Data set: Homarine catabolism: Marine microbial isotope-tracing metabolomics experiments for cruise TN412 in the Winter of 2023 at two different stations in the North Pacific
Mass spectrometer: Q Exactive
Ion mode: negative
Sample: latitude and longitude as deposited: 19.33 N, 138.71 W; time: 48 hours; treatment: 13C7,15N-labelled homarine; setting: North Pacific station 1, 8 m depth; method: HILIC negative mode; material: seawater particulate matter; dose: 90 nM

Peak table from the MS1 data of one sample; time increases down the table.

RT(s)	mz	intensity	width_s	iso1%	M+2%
928	337.906	1.0e5	20	-	-
928	148.112	6.2e4	28	-	-
929	256.236	6.5e4	28	-	-
931	434.826	1.4e5	17	-	-
931	412.844	8.1e4	14	-	-
932	470.898	8.1e4	10	-	-
933	492.879	9.1e4	22	-	-
933	283.630	4.6e4	13	-	-
934	590.846	4.5e4	7	-	-
935	436.803	8.0e4	14	-	-
935	95.979	5.0e4	6	-	-
936	226.908	4.4e4	21	-	-
937	154.965	9.0e4	12	-	-
937	576.757	5.4e4	20	-	-
938	450.792	5.1e4	17	-	-
938	316.873	4.4e4	8	-	-
938	528.951	3.8e4	15	-	-
938	165.019	3.5e4	6	-	-
939	196.885	5.1e4	21	-	-
939	232.874	4.8e4	36	-	-
940	173.008	4.5e4	10	-	-
941	456.809	1.6e5	22	-	-
941	115.003	4.1e4	14	-	-
942	107.035	1.3e5	6	-	-
942	68.013	1.0e5	8	-	-
942	92.024	9.9e4	5	-	-
942	145.051	7.4e4	9	-	-
942	81.045	6.7e4	7	-	-
942	136.051	6.7e4	6	-	-
942	82.029	6.2e4	8	-	-
942	163.062	5.0e4	11	-	-
942	458.785	4.0e4	14	-	-
943	109.040	2.2e5	5	-	-
943	91.029	1.1e5	6	-	-
943	98.966	9.8e4	26	-	-
943	132.056	7.8e4	9	-	-
943	136.939	5.6e4	65	-	-
944	358.841	1.0e5	31	-	-
945	151.039	3.5e4	9	-	-
946	189.040	4.9e4	9	-	-
